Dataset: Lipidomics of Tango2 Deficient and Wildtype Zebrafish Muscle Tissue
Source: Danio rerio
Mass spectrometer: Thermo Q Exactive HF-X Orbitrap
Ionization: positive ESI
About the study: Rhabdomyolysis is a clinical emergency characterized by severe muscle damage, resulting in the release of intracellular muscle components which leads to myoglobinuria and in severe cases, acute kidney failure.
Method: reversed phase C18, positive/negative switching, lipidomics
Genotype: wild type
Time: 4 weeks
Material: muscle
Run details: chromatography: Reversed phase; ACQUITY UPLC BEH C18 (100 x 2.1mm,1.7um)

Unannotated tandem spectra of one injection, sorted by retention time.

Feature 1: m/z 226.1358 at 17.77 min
151.0887 7
208.1251 8
218.7637 5
226.1357 999

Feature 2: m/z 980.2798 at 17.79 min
73.0475 323
91.0580 374
149.0454 218
167.0557 469
221.0848 215
225.0431 411
239.0952 605
285.0098 210
299.0620 999
344.9776 180
355.0703 499
359.0291 819
415.0355 184
429.0888 180

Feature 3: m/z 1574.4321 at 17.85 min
149.0451 277
167.0556 489
221.0847 310
225.0431 620
239.0949 999
240.0968 156
281.0515 138
285.0099 262
299.0624 893
300.0626 243
355.0697 503
356.0717 184
359.0291 532
360.0303 181

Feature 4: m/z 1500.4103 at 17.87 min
149.0449 280
167.0557 534
215.1475 273
215.1737 270
221.0850 271
225.0431 607
239.0952 999
285.0103 250
299.0622 881
300.0643 219
355.0708 448
356.0714 184
359.0283 602
360.0287 167

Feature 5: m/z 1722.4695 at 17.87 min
149.0451 253
167.0557 521
221.0844 286
225.0431 696
239.0951 900
240.0958 166
281.0518 154
285.0094 311
299.0619 999
300.0627 270
344.9762 161
355.0703 478
359.0291 639
360.0296 151

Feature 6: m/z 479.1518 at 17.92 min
97.0112 999
479.1523 77

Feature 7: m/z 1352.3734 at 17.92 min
149.0448 271
167.0559 567
221.0845 308
225.0433 731
239.0949 823
240.0966 218
285.0110 311
299.0620 999
300.0607 316
344.9779 170
355.0699 595
356.0706 224
359.0292 623
360.0309 195

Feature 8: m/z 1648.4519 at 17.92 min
149.0452 298
167.0557 529
221.0835 241
225.0431 658
226.0438 150
239.0954 999
240.0969 172
285.0100 281
299.0618 945
300.0627 193
355.0706 523
356.0723 158
359.0288 576
360.0309 165

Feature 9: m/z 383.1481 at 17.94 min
81.0706 13
210.0910 10
343.1356 295
363.1418 146
383.1480 999

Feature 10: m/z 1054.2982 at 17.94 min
73.0475 400
91.0579 271
149.0451 228
167.0556 414
221.0845 237
225.0431 418
239.0950 699
285.0098 319
299.0618 999
344.9767 169
355.0701 824
359.0287 630
415.0369 188
429.0888 139

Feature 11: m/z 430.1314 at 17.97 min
97.0112 999
430.1315 59

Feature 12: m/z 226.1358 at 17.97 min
151.0879 6
184.0895 5
208.1241 7
226.1358 999

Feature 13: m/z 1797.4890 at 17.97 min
149.0450 377
167.0557 519
221.0840 255
225.0433 750
239.0953 948
240.0965 222
281.0512 152
285.0096 263
299.0620 999
300.0624 269
355.0706 425
356.0716 167
359.0290 561
360.0305 201

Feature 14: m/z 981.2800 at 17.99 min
73.0474 407
91.0580 504
149.0447 255
167.0557 489
221.0853 181
225.0431 388
239.0953 615
285.0098 270
299.0618 999
300.0628 357
355.0706 414
356.0712 261
359.0286 705
360.0285 353

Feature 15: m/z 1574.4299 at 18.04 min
149.0452 280
167.0556 469
184.0730 240
221.0847 294
225.0430 707
239.0952 999
240.0951 183
285.0093 299
299.0618 933
300.0627 258
355.0702 622
356.0715 172
359.0291 645
360.0291 203

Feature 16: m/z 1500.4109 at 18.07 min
149.0454 331
167.0557 550
221.0849 340
225.0433 655
239.0952 961
240.0957 177
285.0103 310
299.0623 999
300.0621 262
355.0708 553
356.0733 251
359.0288 663
360.0302 255
415.0376 169

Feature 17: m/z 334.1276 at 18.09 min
274.1096 37
294.1152 999
314.1214 765
334.1276 356

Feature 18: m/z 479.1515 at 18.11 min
97.0112 999
479.1515 78

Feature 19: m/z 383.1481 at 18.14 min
81.0704 14
210.0901 12
343.1356 296
363.1419 145
383.1482 999

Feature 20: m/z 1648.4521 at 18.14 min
149.0449 296
167.0555 512
221.0851 352
225.0432 686
239.0952 999
240.0959 206
281.0518 156
285.0107 284
299.0623 957
300.0616 280
344.9761 152
355.0708 520
356.0688 168
359.0279 580

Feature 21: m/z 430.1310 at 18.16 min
97.0111 999
430.1312 63

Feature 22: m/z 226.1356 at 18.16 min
151.0893 6
184.0734 7
208.1253 8
218.7725 6
226.1357 999

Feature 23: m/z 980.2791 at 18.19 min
73.0475 346
91.0580 396
149.0454 213
167.0556 394
221.0848 131
225.0431 333
239.0952 532
285.0103 218
299.0620 999
344.9783 139
355.0703 455
359.0289 792
415.0373 212
429.0880 182

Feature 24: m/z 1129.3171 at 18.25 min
91.0579 436
149.0451 278
167.0557 602
221.0845 238
225.0434 616
239.0954 886
285.0099 387
299.0619 999
300.0624 342
355.0708 759
356.0712 379
359.0290 869
360.0299 376
429.0898 251

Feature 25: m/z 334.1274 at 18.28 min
274.1089 35
294.1151 999
314.1213 771
334.1276 367

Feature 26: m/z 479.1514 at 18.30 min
97.0112 999
479.1518 80

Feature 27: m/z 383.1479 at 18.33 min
81.0705 12
210.0901 11
343.1356 290
363.1420 136
383.1482 999

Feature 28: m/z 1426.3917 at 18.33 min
149.0448 339
167.0559 554
221.0845 338
225.0433 607
239.0952 899
240.0964 168
285.0095 271
299.0622 999
300.0633 265
355.0709 539
356.0705 176
359.0292 595
360.0284 210
418.9941 128

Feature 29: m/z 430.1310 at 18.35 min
97.0112 999
215.0737 36
430.1311 54

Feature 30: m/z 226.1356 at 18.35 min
151.0884 6
184.0737 6
208.1246 8
226.1357 999

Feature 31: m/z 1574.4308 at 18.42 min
149.0453 279
167.0558 520
184.0740 275
218.2357 271
221.0847 276
225.0435 713
239.0951 999
240.0960 192
285.0103 358
299.0623 958
300.0625 228
355.0707 687
359.0298 506
360.0297 191

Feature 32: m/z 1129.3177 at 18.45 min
91.0579 403
149.0452 285
167.0556 589
221.0845 287
225.0433 493
239.0953 925
240.0959 231
285.0101 415
299.0621 999
300.0624 320
355.0703 715
356.0709 313
359.0288 835
360.0292 346

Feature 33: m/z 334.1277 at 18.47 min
274.1087 31
294.1152 999
314.1215 721
334.1277 338

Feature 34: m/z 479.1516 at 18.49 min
97.0112 999
479.1516 64

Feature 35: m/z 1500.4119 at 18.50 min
149.0452 344
167.0558 569
217.6888 227
221.0848 256
225.0432 701
239.0953 999
240.0954 180
285.0109 387
299.0620 982
300.0631 239
355.0707 582
356.0705 210
359.0288 682
360.0287 229

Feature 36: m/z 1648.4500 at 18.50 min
149.0453 341
167.0557 516
221.0845 274
225.0435 678
239.0952 994
285.0110 308
299.0624 999
300.0641 189
355.0698 502
356.0711 160
359.0294 547
360.0298 161
415.0385 158
711.9614 171

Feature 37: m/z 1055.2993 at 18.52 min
73.0475 530
91.0580 491
149.0451 268
167.0558 562
221.0851 251
225.0432 533
239.0953 739
285.0101 411
299.0620 999
300.0625 351
355.0702 770
356.0706 360
359.0286 607
360.0285 262

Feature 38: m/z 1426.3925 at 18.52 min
149.0454 307
167.0557 559
221.0850 308
225.0434 656
239.0954 974
240.0968 240
285.0096 374
299.0620 999
300.0627 255
355.0704 598
356.0698 167
359.0289 684
360.0294 226
712.0802 173

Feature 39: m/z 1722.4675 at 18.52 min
149.0449 292
167.0559 518
221.0851 320
225.0432 711
226.0447 132
239.0953 999
240.0949 170
285.0104 357
299.0625 859
300.0625 211
355.0706 426
356.0727 173
359.0291 595
360.0307 155

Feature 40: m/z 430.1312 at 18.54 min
97.0112 999
430.1313 55

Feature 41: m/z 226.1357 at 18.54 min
151.0883 5
184.0892 5
208.1245 9
226.1359 999

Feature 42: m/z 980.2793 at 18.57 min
73.0475 344
91.0579 422
149.0450 200
167.0556 413
221.0846 160
225.0433 412
239.0955 616
285.0097 243
299.0618 999
344.9763 170
355.0701 468
359.0287 755
415.0352 217
429.0893 200

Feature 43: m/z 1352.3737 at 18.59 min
149.0450 278
167.0557 617
221.0846 266
225.0430 663
239.0952 995
240.0963 200
285.0101 262
299.0619 999
300.0620 289
355.0711 619
356.0691 261
359.0279 771
360.0301 206
429.0879 197

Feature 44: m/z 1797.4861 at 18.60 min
149.0455 359
167.0555 600
221.0852 359
225.0431 834
239.0950 999
240.0966 255
285.0094 354
299.0620 944
300.0625 347
355.0701 482
356.0712 254
359.0287 615
360.0294 230
712.6105 211

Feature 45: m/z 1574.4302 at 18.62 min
149.0451 273
167.0558 477
221.0843 292
225.0432 582
239.0950 843
240.0968 186
285.0104 298
299.0621 999
300.0627 229
301.0588 145
344.9772 164
355.0720 445
356.0711 159
359.0280 570

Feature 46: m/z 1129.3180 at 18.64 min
91.0580 446
149.0451 258
167.0557 614
221.0849 223
225.0431 550
239.0953 941
240.0958 205
285.0100 351
299.0622 999
300.0623 312
355.0705 680
356.0711 379
359.0290 842
360.0292 336

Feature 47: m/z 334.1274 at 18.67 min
274.1090 39
294.1151 999
314.1213 716
334.1278 341

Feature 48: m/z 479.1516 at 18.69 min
97.0112 999
479.1509 71

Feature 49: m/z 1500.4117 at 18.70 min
149.0454 310
167.0556 637
217.6944 360
221.0839 290
225.0429 735
226.0434 184
239.0954 966
240.0946 180
285.0100 313
299.0623 999
300.0611 287
355.0696 479
356.0714 177
359.0272 579

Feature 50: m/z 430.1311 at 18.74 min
97.0112 999
430.1314 62

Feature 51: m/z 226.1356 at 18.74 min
151.0889 6
184.0898 5
208.1244 8
226.1357 999

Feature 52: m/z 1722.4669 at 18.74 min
149.0449 249
167.0558 560
221.0847 319
225.0433 734
239.0951 972
240.0960 168
285.0095 278
299.0620 999
300.0624 240
355.0699 494
356.0711 178
359.0282 595
415.0381 143
429.0898 148

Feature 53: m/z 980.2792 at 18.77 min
73.0476 318
91.0579 424
149.0450 211
167.0559 425
221.0847 166
225.0432 411
239.0951 602
285.0088 234
299.0619 999
344.9777 154
355.0703 476
359.0288 757
415.0376 173
429.0891 224

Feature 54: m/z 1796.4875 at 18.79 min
149.0452 326
167.0556 528
215.0665 454
215.0929 179
221.0849 288
225.0434 750
239.0953 990
240.0956 165
285.0095 319
299.0621 999
300.0641 207
355.0705 514
359.0285 625
360.0286 178

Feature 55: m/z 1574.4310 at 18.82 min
149.0447 321
167.0556 481
218.2304 174
221.0847 207
225.0434 639
239.0951 999
285.0103 296
299.0623 797
300.0622 252
344.9760 141
355.0707 525
356.0697 142
359.0278 570
429.0901 182

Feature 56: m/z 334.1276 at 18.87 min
274.1086 32
294.1151 999
314.1213 758
334.1277 370

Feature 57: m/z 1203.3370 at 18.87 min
91.0579 320
149.0449 278
167.0556 560
221.0850 254
225.0433 555
239.0951 804
240.0957 202
285.0088 272
299.0620 999
300.0625 274
355.0707 489
356.0714 235
359.0289 699
360.0285 286

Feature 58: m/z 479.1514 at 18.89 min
97.0112 999
479.1519 80

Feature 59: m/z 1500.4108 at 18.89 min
149.0452 259
167.0557 477
217.6965 226
221.0843 267
225.0431 607
239.0954 827
240.0966 166
285.0103 285
299.0620 999
300.0627 240
355.0697 491
356.0703 194
359.0295 541
360.0286 225

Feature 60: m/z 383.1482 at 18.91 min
210.0904 12
343.1358 287
360.0306 9
363.1421 139
383.1483 999

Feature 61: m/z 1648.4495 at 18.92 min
149.0452 282
167.0561 610
217.6341 312
221.0855 334
225.0433 695
239.0953 999
240.0973 174
285.0104 302
299.0627 979
300.0626 212
355.0700 660
359.0287 699
415.0377 177
418.9947 157

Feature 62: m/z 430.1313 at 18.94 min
97.0112 999
430.1316 61

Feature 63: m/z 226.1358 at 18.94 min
151.0888 7
208.1244 7
226.1358 999

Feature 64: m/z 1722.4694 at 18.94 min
149.0445 301
167.0555 515
221.0855 295
225.0434 742
239.0953 999
285.0103 325
299.0620 997
300.0615 235
344.9764 175
355.0705 556
356.0697 182
359.0283 618
360.0300 183
415.0369 198

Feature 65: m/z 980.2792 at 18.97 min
73.0474 348
91.0580 414
149.0449 223
167.0558 441
221.0844 193
225.0433 379
239.0953 622
285.0095 235
299.0623 999
344.9766 138
355.0706 541
359.0290 790
415.0389 211
429.0890 222

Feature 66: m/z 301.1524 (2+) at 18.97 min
56.0502 167
70.0658 339
84.0815 474
85.0767 540
97.0113 334
190.0863 187
201.0997 165
217.4530 203
240.2331 96
241.1346 100
261.1403 119
277.1552 326
281.1465 217
301.1526 999

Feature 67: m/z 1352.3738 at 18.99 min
149.0450 276
167.0559 623
221.0847 269
225.0437 649
239.0953 974
240.0959 234
285.0091 299
299.0623 999
300.0625 294
301.6828 212
355.0707 591
356.0696 238
359.0298 690
360.0297 228

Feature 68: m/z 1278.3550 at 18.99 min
91.0579 204
149.0453 185
167.0557 662
221.0850 233
225.0434 587
239.0952 911
240.0960 196
285.0115 308
299.0619 999
300.0628 303
355.0704 505
359.0289 665
361.0275 215
712.5405 213

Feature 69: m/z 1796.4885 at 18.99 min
149.0455 316
167.0558 527
221.0844 335
225.0431 720
239.0951 999
240.0963 160
285.0102 314
299.0620 937
300.0644 205
344.9781 130
355.0696 481
359.0280 559
360.0297 132
712.8818 146

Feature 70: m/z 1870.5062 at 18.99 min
149.0452 279
167.0555 525
221.0848 345
225.0433 904
227.0218 143
239.0958 999
240.0965 168
285.0106 367
299.0621 987
300.0645 155
355.0709 447
359.0287 611
360.0299 163
415.0355 144

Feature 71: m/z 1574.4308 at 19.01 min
149.0449 278
167.0555 431
218.2488 275
221.0849 360
225.0433 639
239.0952 999
240.0965 176
285.0100 301
299.0620 925
300.0619 239
344.9795 149
355.0711 489
359.0282 623
360.0299 188

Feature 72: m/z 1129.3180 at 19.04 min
91.0580 514
149.0453 304
167.0556 635
221.0846 296
225.0432 679
239.0952 941
240.0957 253
285.0098 417
299.0623 999
300.0623 356
355.0703 771
356.0707 355
359.0287 933
360.0284 378

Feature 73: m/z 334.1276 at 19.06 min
274.1091 35
294.1151 999
314.1213 748
334.1276 383

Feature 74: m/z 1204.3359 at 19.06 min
91.0578 336
149.0447 260
167.0556 573
221.0841 302
225.0431 570
239.0955 852
285.0098 297
299.0619 999
300.0632 279
301.0594 207
355.0702 502
359.0287 726
360.0294 232
361.0269 213

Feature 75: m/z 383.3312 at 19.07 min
81.0705 34
210.0904 43
343.1355 999
344.1387 87
363.1417 493
364.1453 43
383.3306 362

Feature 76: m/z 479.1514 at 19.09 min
97.0112 999
479.1514 70

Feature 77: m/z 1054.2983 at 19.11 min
73.0475 390
91.0579 320
149.0451 213
167.0556 388
221.0844 186
225.0432 382
239.0951 617
285.0098 269
299.0620 999
344.9767 152
355.0701 703
359.0291 614
415.0370 182
429.0898 135

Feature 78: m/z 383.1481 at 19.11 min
81.0705 12
210.0896 12
343.1357 323
363.1420 155
383.1483 999

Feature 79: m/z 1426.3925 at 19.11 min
149.0451 319
167.0558 642
221.0846 323
225.0434 633
239.0951 987
240.0969 208
285.0103 300
299.0621 999
300.0633 258
301.0610 151
355.0701 589
356.0720 218
359.0293 678
360.0294 262

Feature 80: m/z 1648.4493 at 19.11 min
149.0453 314
167.0559 539
217.6325 221
221.0841 318
225.0428 774
239.0948 999
240.0972 155
281.0523 160
285.0103 313
299.0624 984
300.0627 259
355.0701 490
359.0295 647
360.0295 158

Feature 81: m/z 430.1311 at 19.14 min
97.0112 999
430.1319 63

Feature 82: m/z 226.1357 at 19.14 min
151.0881 7
208.1242 8
226.1358 999

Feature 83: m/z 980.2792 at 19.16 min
73.0475 366
91.0579 410
149.0451 260
167.0558 484
221.0848 237
225.0429 411
239.0954 587
285.0099 233
299.0621 999
344.9760 150
355.0696 517
359.0291 806
415.0362 254
429.0907 231

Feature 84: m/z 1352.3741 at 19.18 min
149.0452 280
167.0558 573
221.0847 212
225.0434 560
239.0956 911
240.0947 245
285.0103 318
299.0620 999
300.0635 267
301.6837 175
355.0703 536
359.0289 609
360.0297 184
361.0277 209

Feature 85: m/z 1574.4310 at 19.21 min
149.0451 261
167.0556 542
217.8953 283
221.0850 238
225.0433 645
239.0950 999
240.0970 170
285.0101 320
299.0622 803
300.0627 217
355.0697 549
356.0700 174
359.0289 641
360.0296 187

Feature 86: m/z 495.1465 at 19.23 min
60.9353 32
97.0112 999
99.0073 33
301.6836 36
439.2025 37
477.1363 81
495.1459 69

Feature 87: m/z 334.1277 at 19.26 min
274.1099 37
294.1152 999
314.1214 745
334.1277 349

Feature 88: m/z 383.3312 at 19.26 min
81.0706 35
210.0896 48
217.2140 37
343.1356 999
344.1385 94
363.1419 480
364.1447 53
383.3312 286

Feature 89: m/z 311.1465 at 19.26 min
1858.4739 864
2540.0220 902
2911.3474 999

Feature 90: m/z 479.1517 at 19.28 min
97.0112 999
479.1522 70

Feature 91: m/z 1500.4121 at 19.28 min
149.0451 311
167.0555 454
217.4440 260
221.0844 252
225.0433 710
239.0951 999
240.0962 174
285.0101 268
299.0620 889
300.0630 284
355.0710 563
356.0703 152
359.0293 699
360.0308 195
